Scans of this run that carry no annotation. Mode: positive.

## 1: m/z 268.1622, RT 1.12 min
  m/z (Th)     RA (%)
   112.017         15
   121.050         17
   122.961         15
   135.018         26
   136.003         81
   139.941         17
   150.050         20
   162.022         11
   162.960         15
   177.927         29
   191.928         18
   196.218         16
   197.116         16
   207.981         18
   216.962         18
   220.112         14
   221.017         35
   226.192         12
   229.960         12
   230.917         12
   234.035         11
   235.971         63
   236.854         16
   238.038         32
   239.023         14
   243.821         11
   245.803         16
   248.002        100
   249.033         93
   249.734         23
   250.007         75
   250.177         20
   250.943         23
   257.139         38

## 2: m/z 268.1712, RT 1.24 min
  m/z (Th)     RA (%)
   105.050         16
   108.108         11
   109.078         18
   132.928         11
   136.131         32
   166.051         10
   183.209         14
   188.982         12
   193.084         12
   201.928         13
   204.015         17
   205.939         33
   206.914         20
   208.051         13
   211.053         16
   221.038         19
   221.987         21
   222.917         52
   223.862         25
   230.772         14
   231.040         34
   231.972         14
   233.100         20
   235.762         17
   236.174         14
   237.824         36
   238.891         64
   241.916         15
   247.994         65
   249.021        100
   249.902         73
   250.924         29
   251.109         14
   253.801         12
   255.059         26
   257.925         31

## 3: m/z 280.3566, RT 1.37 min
  m/z (Th)     RA (%)
   123.022          5
   133.078          8
   137.084          7
   149.125         11
   151.058          9
   153.078          6
   154.015          8
   161.072          6
   179.985        100
   182.003         12
   191.063          6
   196.202          8
   207.903         50
   208.890          7
   212.031          6
   217.009          6
   219.042         13
   229.993          7
   237.930         43
   242.949         10
   248.181          7
   248.927          8
   250.063          6
   254.858          6
   255.888         43
   256.857         26
   257.195         10
   258.027         93
   259.104          6
   260.012         14
   260.989         46
   261.998         14
   263.110         17
   265.943         11
   273.792          6
   275.154         10

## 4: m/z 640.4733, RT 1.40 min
  m/z (Th)     RA (%)
   186.062          7
   196.045        100
   197.105         10
   214.048         52
   308.021          5
   341.995          4
   384.969          6
   391.991          4
   416.177          7
   427.173         17
   489.251          5
   510.742          4
   527.196         42
   528.227          9
   559.978          5
   580.151          5
   585.014          5
   593.089         11
   593.820          7
   601.168          4
   602.877         14
   603.635          7
   604.039          5
   604.697          6
   604.963          4
   605.952          5
   608.615          5
   610.810          4
   612.209         19
   613.237         11
   616.786          6
   618.107          5
   620.745          6
   620.983          5
   622.909          4
   632.377          5

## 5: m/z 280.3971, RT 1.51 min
  m/z (Th)     RA (%)
   107.042          5
   112.066          7
   119.074          8
   120.039          6
   122.995         11
   137.042          6
   138.032          5
   148.027          6
   150.993         11
   153.032          9
   154.867          7
   165.106          5
   176.027          5
   180.008        100
   182.016         20
   207.894         12
   208.871          4
   219.975          5
   234.116          4
   234.973         12
   237.872         18
   238.887          7
   242.978          6
   245.087          5
   248.018          9
   251.967          4
   257.987         65
   258.870          7
   260.051         13
   261.049         37
   262.043         15
   263.080         15
   278.033          8

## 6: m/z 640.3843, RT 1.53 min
  m/z (Th)     RA (%)
   196.048        100
   197.104         12
   214.069         49
   314.179          7
   416.058          4
   427.241         32
   428.185          5
   445.007          6
   496.088          6
   525.523          4
   527.219         45
   528.213         11
   557.220          5
   566.403          6
   580.071          4
   592.841          5
   603.253          4
   603.923          4
   604.682          5
   612.271         27
   613.291          7
   617.815          5
   622.755          5
   635.022          4

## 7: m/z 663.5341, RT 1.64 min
  m/z (Th)     RA (%)
   495.189         24
   496.214         13
   549.273          6
   551.268         75
   552.221         36
   607.294        100
   608.298         20

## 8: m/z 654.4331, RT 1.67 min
  m/z (Th)     RA (%)
   196.068        100
   197.093          8
   199.990          8
   210.075         91
   211.116          8
   214.081         40
   228.037         27
   309.971          6
   415.932          8
   427.158         20
   441.195         30
   473.053          7
   488.053          6
   495.960          8
   526.005          6
   527.200         20
   528.254         10
   541.238         31
   542.190          9
   554.491          6
   594.065          9
   606.981          8
   608.805         16
   614.428          7
   615.084          6
   616.618          6
   616.985         14
   618.018         14
   619.327          6
   623.065          7
   626.253         12
   635.273          7
   636.736         11
   637.937          9
   645.465          5
   649.460          6

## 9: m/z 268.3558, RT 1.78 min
  m/z (Th)     RA (%)
   108.969         18
   121.009         13
   153.997         14
   166.208         14
   168.147         19
   168.928         23
   170.022         15
   176.977         22
   181.939         16
   183.027         18
   189.113         23
   204.893         29
   208.019         34
   221.062         19
   222.839         24
   224.991         17
   225.246         23
   227.746         19
   229.740         14
   230.968         56
   231.104         13
   232.005         30
   232.961         13
   238.955         63
   240.022         16
   243.937         17
   246.054         29
   248.154         55
   248.927        100
   249.104         20
   250.017         81
   251.212         15
   251.928         16

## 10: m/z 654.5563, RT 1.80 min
  m/z (Th)     RA (%)
   196.084         77
   197.089         11
   210.091        100
   211.006          7
   214.107         50
   215.008          7
   228.070         12
   314.113         12
   337.936         11
   427.201         12
   441.199         22
   518.011          8
   527.211         23
   528.279         12
   541.219         27
   542.176         13
   555.002          7
   592.164         10
   592.999         11
   594.933          7
   597.776          8
   598.222          8
   607.984          7
   610.278          8
   613.526          8
   615.869          9
   616.910         14
   618.960          8
   625.043          8
   626.152         10
   626.357         10
   634.866          7
   635.229         10
   636.451          7
   636.891         15
   652.704         12

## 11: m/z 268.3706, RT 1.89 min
  m/z (Th)     RA (%)
   119.084         11
   121.042         20
   124.022         14
   131.084         12
   135.171         16
   136.019         18
   136.993         10
   138.116         10
   146.970         19
   153.928         14
   157.084         12
   164.991         27
   182.834         16
   188.979         14
   193.098         22
   194.958         11
   203.038         21
   209.012         19
   214.116         24
   219.993         19
   222.004         10
   224.022         13
   225.003         11
   230.999         20
   232.073         16
   233.012         24
   236.062         10
   244.011         31
   246.934         11
   248.058         63
   249.023        100
   249.953         38
   251.075         44
   251.805         22
   255.084         14
   266.150         13

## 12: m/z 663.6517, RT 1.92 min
  m/z (Th)     RA (%)
   495.190         21
   496.238         11
   549.273          7
   550.287          5
   551.211         81
   552.236         29
   607.273        100
   607.673          7
   608.315         21

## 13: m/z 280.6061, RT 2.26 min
  m/z (Th)     RA (%)
   137.038          7
   153.061          5
   180.043        100
   180.985          7
   181.999         15
   219.978          4
   231.053          4
   248.896          7
   252.054          9
   256.052          7
   257.990         96
   260.933          7
   261.934          5
   263.117         12

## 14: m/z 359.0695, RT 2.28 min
  m/z (Th)     RA (%)
   121.027          9
   151.991          5
   180.057         63
   206.898          4
   262.116          4
   265.170          6
   267.206          5
   299.053          6
   313.875          6
   315.725          5
   315.999          8
   322.051          5
   322.988          5
   324.047          4
   328.788          5
   330.904          5
   337.977          5
   339.171         17
   339.789          5
   340.017         13
   340.252          5
   341.214        100
   341.392          6
   342.030          8

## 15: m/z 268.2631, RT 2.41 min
  m/z (Th)     RA (%)
   112.078         26
   113.980         33
   135.994         69
   149.006         32
   151.928         22
   168.150         29
   170.181         17
   178.208         23
   178.959         18
   183.178         19
   184.053         19
   199.897         17
   206.206         58
   207.042         59
   210.932         39
   217.998         31
   218.976         41
   221.184         29
   221.926         21
   223.964         64
   230.997         65
   234.021         55
   238.043         19
   240.938         21
   247.938         50
   248.992         43
   250.001        100
   250.802         35
   250.997         24

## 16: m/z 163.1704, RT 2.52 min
  m/z (Th)     RA (%)
   102.928         14
   117.126         25
   134.916          5
   144.939        100
   145.870         17

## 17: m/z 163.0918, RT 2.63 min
  m/z (Th)     RA (%)
   117.002         47
   117.875          4
   118.025          4
   134.965         19
   142.991         31
   144.021          6
   144.944        100
   145.851          5

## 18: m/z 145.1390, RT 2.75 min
  m/z (Th)     RA (%)
   118.053         27
   124.875        100
   125.079         35
   125.928         37
   127.959         10
   142.834         32
   143.096         15

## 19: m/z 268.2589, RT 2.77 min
  m/z (Th)     RA (%)
   111.990          9
   133.084         13
   135.081          9
   136.067         14
   137.040         13
   163.086         17
   168.959          9
   174.024         10
   187.991         10
   189.169         10
   191.022         13
   198.053         30
   198.929         13
   207.053         14
   209.075          8
   215.986          9
   219.925         11
   221.050         14
   221.978         18
   223.084          8
   231.042          9
   232.097         11
   238.996         12
   243.936         21
   248.014        100
   248.220         20
   248.901         33
   250.101         42
   250.984         15
   251.218          9
   255.007          8

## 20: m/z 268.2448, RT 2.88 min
  m/z (Th)     RA (%)
   123.136         10
   149.039         34
   149.964         26
   169.947         27
   171.116         11
   174.972         16
   178.928         22
   189.057         12
   192.990         11
   202.992         12
   204.047         21
   205.047         14
   207.006         10
   217.959         11
   219.989         18
   220.948         28
   222.907         20
   224.143         27
   224.962         25
   230.901         14
   231.171         12
   231.949         13
   233.273         14
   234.971         12
   236.921         17
   238.809         12
   243.950         30
   247.178         16
   248.015         69
   249.033        100
   249.944         78
   250.965         22
   251.864         11
   253.053         18
   257.273         13
   264.272         10

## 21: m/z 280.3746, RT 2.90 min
  m/z (Th)     RA (%)
   109.071          5
   136.999          9
   148.913          5
   153.011          6
   168.220          4
   179.997         42
   219.024          4
   233.003          4
   236.004          5
   243.156          8
   248.996          4
   257.996        100
   260.026          5
   261.121          9
   261.986          8
   263.076          6

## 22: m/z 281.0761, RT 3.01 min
  m/z (Th)     RA (%)
   137.053          6
   152.994          6
   179.989         40
   182.034          6
   257.993        100
   258.930          9
   261.106          7
   262.098          5
   263.194          6

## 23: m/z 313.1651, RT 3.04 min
  m/z (Th)     RA (%)
   106.994         10
   108.868          9
   109.088          8
   123.008         10
   133.983          9
   137.006         17
   139.136          7
   145.083         28
   151.936          7
   161.165          7
   161.956          8
   172.108          8
   175.003          8
   176.977        100
   178.997          8
   188.045         26
   191.979          7
   205.996         12
   218.025          9
   219.136         23
   237.083         22
   249.033          8
   251.135         13
   252.924         11
   269.045         11
   270.073         19
   275.234          8
   278.946         13
   280.207          8
   280.999          8
   284.820          7
   292.934         23
   294.076         18
   295.033         37
   295.236          8
   295.968         23

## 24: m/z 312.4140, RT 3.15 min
  m/z (Th)     RA (%)
   145.014         70
   146.039          9
   176.000          6
   177.000        100
   177.993          9
   187.962         56
   188.973          6
   205.992          6
   293.018          5
   293.996          5

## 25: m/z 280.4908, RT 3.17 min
  m/z (Th)     RA (%)
   136.993          9
   146.992          7
   153.045          8
   180.014         26
   245.019          5
   258.017        100
   260.947         10
   261.793          5
   261.995          4
   262.971          7

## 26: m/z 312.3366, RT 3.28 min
  m/z (Th)     RA (%)
   117.091          7
   144.979         77
   146.033          9
   175.021          5
   176.975        100
   177.996         11
   187.976         85
   205.930          4
   280.893          5
   281.900         10
   282.909          8
   294.113          6
   295.043          6

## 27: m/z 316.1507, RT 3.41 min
  m/z (Th)     RA (%)
   102.097        100
   103.063          5
   123.106         33
   128.012          6
   133.047          5
   172.116          4
   184.129          4
   225.072          5
   255.059          8
   257.983          8
   270.991          7
   274.836          8
   282.052          4
   288.995          5
   292.777          5
   293.868          8
   294.288          5
   295.687          9
   296.015         11
   297.004         25
   298.071         12
   299.008          7

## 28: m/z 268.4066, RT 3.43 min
  m/z (Th)     RA (%)
   135.061         24
   140.996         59
   141.960         20
   167.097         19
   177.136         17
   203.053         15
   205.000         16
   207.051         42
   208.084         35
   210.037         22
   212.116         16
   213.053         13
   220.995         22
   223.031         20
   233.027         17
   235.095         45
   236.146         20
   236.890         36
   238.997         22
   240.000         31
   243.945         34
   248.104         58
   249.005        100
   249.977         89
   251.070         36
   251.837         23
   255.897         16
   256.772         23
   257.167         13
   265.876         34

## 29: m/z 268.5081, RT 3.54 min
  m/z (Th)     RA (%)
   122.895          8
   137.022         10
   141.092         16
   142.088          9
   149.050         11
   150.070         13
   153.053          7
   157.992          9
   167.022          8
   182.084         11
   189.069         14
   191.084          8
   192.928          7
   195.929          9
   204.043         13
   205.055         13
   205.991         10
   206.967         22
   215.178         10
   217.959          8
   221.016         17
   221.867         11
   222.077         14
   222.891          8
   223.126          8
   226.004          8
   231.861         18
   233.146         11
   238.885         19
   240.001         18
   240.989          9
   248.020         13
   249.059         43
   249.962        100
   250.239          7
   251.034         35

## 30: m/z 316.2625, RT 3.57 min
  m/z (Th)     RA (%)
   102.074         34
   115.067         11
   123.034         16
   128.010         16
   140.053         15
   154.022         15
   184.050         21
   194.970         21
   203.138         19
   210.966         14
   223.102         16
   225.939         16
   242.959         18
   255.008         87
   256.045         10
   258.085         26
   267.054         13
   268.283         11
   269.099         28
   270.046         28
   270.915         23
   273.018         13
   273.938         11
   274.972         16
   278.928         11
   279.923         17
   283.937         15
   288.929         12
   295.843         14
   296.054         19
   296.264         12
   297.032         65
   297.274         13
   298.012        100
   299.066         57
   300.213         13

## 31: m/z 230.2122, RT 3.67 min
  m/z (Th)     RA (%)
   103.027          8
   128.054        100
   129.083          9
   156.047         13
   171.107          4
   181.080          7
   210.091          9
   210.920         12
   211.128          4

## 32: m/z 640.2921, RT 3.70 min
  m/z (Th)     RA (%)
   186.044          5
   196.091        100
   197.151          9
   214.058         41
   215.091          6
   416.124          5
   426.936          5
   427.232         28
   428.207          9
   445.018          8
   481.037          6
   499.156          6
   507.047          5
   527.242         31
   528.217          8
   553.051          5
   581.012          5
   592.971          5
   597.838          5
   600.784          5
   601.280          5
   602.888         18
   603.201          5
   603.831          9
   605.031          6
   608.004          8
   608.807          6
   612.201         11
   612.389          9
   613.220          7
   620.233          6
   621.004         14
   622.004         18
   623.024         10
   623.258          5
   623.903          5

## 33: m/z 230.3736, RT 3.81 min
  m/z (Th)     RA (%)
   128.051         15
   152.017         20
   168.932          4
   170.063         60
   181.030         18
   188.016          5
   200.941          5
   210.032          6
   210.980          8
   212.015        100
   212.976          5

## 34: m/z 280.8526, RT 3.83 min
  m/z (Th)     RA (%)
   137.028         24
   148.100          5
   149.071          4
   180.002         44
   181.977          4
   205.896          5
   209.078          7
   218.987          6
   221.057          4
   234.887          4
   243.093          4
   243.970          4
   248.033          5
   249.010          8
   252.006          7
   257.991        100
   261.001         17
   262.027         18
   262.999         10
   263.949          5

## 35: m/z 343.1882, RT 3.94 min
  m/z (Th)     RA (%)
   164.937          7
   213.008         26
   217.095          5
   222.914          4
   228.962          6
   240.978         31
   241.954          5
   258.970          7
   267.057          5
   268.963         50
   269.988          6
   277.043          5
   283.006         10
   296.994          6
   304.956         14
   305.978          9
   307.033          5
   308.004          5
   308.967          7
   313.046         14
   315.965          5
   323.127         25
   323.986         24
   325.008        100
   326.005         22
   326.990          8
   327.219          6

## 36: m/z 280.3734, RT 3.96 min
  m/z (Th)     RA (%)
   109.106          6
   118.994          5
   137.045         38
   154.120          6
   170.084          4
   173.030          7
   176.997         57
   179.988         29
   181.996          7
   188.097          7
   192.022          7
   203.921          4
   205.037         10
   207.883          7
   219.004         20
   221.025          6
   231.971          9
   232.967         19
   233.993          5
   236.060          6
   242.927         10
   245.015          8
   246.928          5
   247.805          5
   248.101          7
   249.143          6
   251.008         12
   252.016          6
   257.988        100
   258.787         12
   259.963         15
   261.015         59
   261.211          6
   262.002         31
   262.272          5
   262.976         15

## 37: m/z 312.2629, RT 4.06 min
  m/z (Th)     RA (%)
   117.012          4
   144.999         77
   145.986          9
   176.975        100
   178.017         13
   187.990         61
   188.956          7

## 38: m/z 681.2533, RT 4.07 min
  m/z (Th)     RA (%)
   352.029        100
   353.019         31
   354.023          5
   456.053          4
   470.803          5
   546.155          5
   598.096          6
   619.016          4
   619.899          4
   620.881          4
   642.131          7
   644.961          6
   645.133          4
   645.951         12
   650.238          7
   662.857          4
   664.088          4
   665.829          5
   667.459          7

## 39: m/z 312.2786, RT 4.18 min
  m/z (Th)     RA (%)
   117.013          7
   145.010         63
   175.005          5
   176.984        100
   178.031          8
   187.987         57
   233.002          4
   266.128          5
   268.957          9
   282.858          4
   292.121          4
   293.017         12
   293.987          8
   295.066          9

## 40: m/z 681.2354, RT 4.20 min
  m/z (Th)     RA (%)
   210.106         39
   257.117         36
   261.022         35
   352.011         40
   353.057         33
   388.083         34
   408.912         34
   421.045         45
   451.960         47
   470.979         51
   476.984         37
   498.946         33
   511.078         34
   555.948         40
   559.045         36
   559.978         34
   584.136         40
   616.973         46
   619.225         52
   627.911         42
   633.159         43
   634.907         48
   635.737         43
   644.141         88
   644.974         79
   645.434         32
   645.751         38
   646.028         39
   648.771         67
   661.899        100
   662.142         38
   662.828         92
   663.048         81
   663.735         48
   664.049         87
   665.010         47

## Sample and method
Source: Fungi
Acquired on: amaZon X
Preparation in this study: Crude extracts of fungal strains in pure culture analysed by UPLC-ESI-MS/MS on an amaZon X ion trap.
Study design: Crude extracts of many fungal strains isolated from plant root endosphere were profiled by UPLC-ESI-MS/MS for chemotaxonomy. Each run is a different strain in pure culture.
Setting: root endosphere isolate
Material: crude extract of pure fungal culture
Method: UPLC-ESI-MS/MS, amaZon X
Project: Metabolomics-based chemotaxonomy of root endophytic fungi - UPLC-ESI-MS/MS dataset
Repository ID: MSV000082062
